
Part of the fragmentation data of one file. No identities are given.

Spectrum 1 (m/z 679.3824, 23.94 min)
mz <- c(675.3835, 676.3854, 679.3827)
relInt <- c(55, 28, 100)

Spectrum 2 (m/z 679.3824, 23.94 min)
mz <- c(110.0930, 122.0924, 124.1092, 301.1522, 339.1992, 381.2464, 413.9483, 461.2999, 468.2636, 485.2424)
relInt <- c(46, 73, 89, 47, 47, 44, 46, 62, 100, 55)

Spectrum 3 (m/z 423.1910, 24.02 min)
mz <- c(421.1950, 423.1911)
relInt <- c(1, 100)

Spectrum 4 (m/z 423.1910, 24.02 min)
mz <- c(124.0698, 144.0829, 202.0877, 214.0799, 229.0971, 234.1043, 277.1130, 309.1197, 390.6820, 423.1900)
relInt <- c(8, 10, 8, 21, 8, 10, 9, 15, 12, 100)

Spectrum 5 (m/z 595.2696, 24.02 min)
mz <- c(595.2690)
relInt <- c(100)

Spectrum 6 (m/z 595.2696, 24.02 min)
mz <- c(102.1279, 123.9863, 301.1642, 323.1184, 351.1552, 353.1597, 354.1665, 366.1684, 381.1883, 382.1975)
relInt <- c(17, 17, 21, 25, 49, 31, 14, 21, 100, 54)

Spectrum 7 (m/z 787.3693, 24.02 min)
mz <- c(787.3698)
relInt <- c(100)

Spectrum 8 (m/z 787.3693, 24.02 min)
mz <- c(131.0460, 146.0911, 239.1327, 246.0884, 264.1658, 323.1712, 360.1689, 397.1931, 695.3100, 742.4172)
relInt <- c(74, 50, 52, 55, 74, 73, 100, 60, 60, 61)

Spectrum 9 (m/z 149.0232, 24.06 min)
mz <- c(149.0232)
relInt <- c(100)

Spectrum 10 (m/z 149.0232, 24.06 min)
mz <- c(108.8525, 110.9872, 121.0267, 123.0415, 131.0646, 149.0213)
relInt <- c(10, 31, 100, 49, 94, 20)

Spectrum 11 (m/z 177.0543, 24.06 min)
mz <- c(102.1284, 103.1314, 149.0232, 177.0544)
relInt <- c(100, 7, 6, 3)

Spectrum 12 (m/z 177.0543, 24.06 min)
mz <- c(116.0650, 121.0276, 147.1024, 149.0212, 151.0458, 152.0536)
relInt <- c(7, 30, 10, 100, 6, 4)

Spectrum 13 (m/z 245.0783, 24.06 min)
mz <- c(245.0780)
relInt <- c(100)

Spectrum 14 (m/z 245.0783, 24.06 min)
mz <- c(133.0998, 146.0619, 219.0945)
relInt <- c(100, 17, 80)

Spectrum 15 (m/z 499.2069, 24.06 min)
mz <- c(499.2068)
relInt <- c(100)

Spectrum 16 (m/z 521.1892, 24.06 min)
mz <- c(521.1891)
relInt <- c(100)

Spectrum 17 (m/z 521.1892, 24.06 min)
mz <- c(102.1271, 115.0521, 165.9232, 171.0530, 250.1534, 289.0868, 290.1084, 291.1017, 365.2148, 489.2397)
relInt <- c(100, 95, 32, 31, 47, 76, 47, 35, 58, 37)

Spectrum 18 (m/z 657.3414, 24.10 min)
mz <- c(657.3417)
relInt <- c(100)

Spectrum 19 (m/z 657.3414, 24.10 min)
mz <- c(118.0631, 158.0938, 234.1159, 237.1279, 327.1008, 363.1702, 425.1622, 598.3804, 599.3337, 657.3353)
relInt <- c(69, 84, 66, 66, 55, 100, 52, 60, 55, 74)

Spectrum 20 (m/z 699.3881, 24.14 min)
mz <- c(699.3893)
relInt <- c(100)

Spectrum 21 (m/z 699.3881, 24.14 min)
mz <- c(124.1108, 136.1107, 239.1573, 347.1766, 348.1690, 382.2036, 667.3640, 668.3802, 683.3317, 699.3877)
relInt <- c(20, 16, 12, 98, 21, 12, 44, 16, 13, 100)

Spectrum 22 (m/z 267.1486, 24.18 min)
mz <- c(267.1486)
relInt <- c(100)

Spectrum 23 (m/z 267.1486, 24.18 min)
mz <- c(124.0735, 125.0781, 129.0684, 130.0677, 154.0609, 155.8705, 156.0806, 157.0805, 170.0873, 172.0948)
relInt <- c(15, 11, 100, 23, 16, 9, 99, 33, 10, 9)

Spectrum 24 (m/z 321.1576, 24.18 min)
mz <- c(102.1281, 103.1311, 149.0233, 267.1486, 271.2620, 272.2655, 299.2934, 321.1568)
relInt <- c(100, 7, 2, 10, 13, 2, 2, 4)

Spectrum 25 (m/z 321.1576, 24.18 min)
mz <- c(132.0808, 148.0776, 154.0632, 158.0899, 216.8786, 221.1049, 235.1149, 264.1533, 282.1415, 307.6758)
relInt <- c(42, 55, 62, 40, 39, 47, 72, 100, 47, 54)

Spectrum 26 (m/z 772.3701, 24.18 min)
mz <- c(772.3684)
relInt <- c(100)

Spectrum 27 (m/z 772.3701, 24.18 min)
mz <- c(208.1091, 235.1257, 336.1757, 370.9729, 407.1935, 438.0777, 740.3082, 754.3622, 755.3524, 772.3729)
relInt <- c(47, 26, 20, 20, 29, 22, 15, 63, 38, 100)

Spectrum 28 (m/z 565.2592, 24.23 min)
mz <- c(563.2503, 565.2590)
relInt <- c(6, 100)

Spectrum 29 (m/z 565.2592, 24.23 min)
mz <- c(195.1010, 338.1619, 351.1392, 352.1489, 380.1809, 381.1930, 382.1919, 383.2055, 487.1835, 504.1968)
relInt <- c(10, 5, 12, 13, 5, 100, 32, 12, 5, 8)

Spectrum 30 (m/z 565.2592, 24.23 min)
mz <- c(166.0809, 213.1348, 222.1056, 336.1534, 351.1465, 352.1565, 379.1790, 380.1901, 381.1960, 550.2399)
relInt <- c(23, 38, 26, 36, 56, 28, 97, 25, 100, 25)
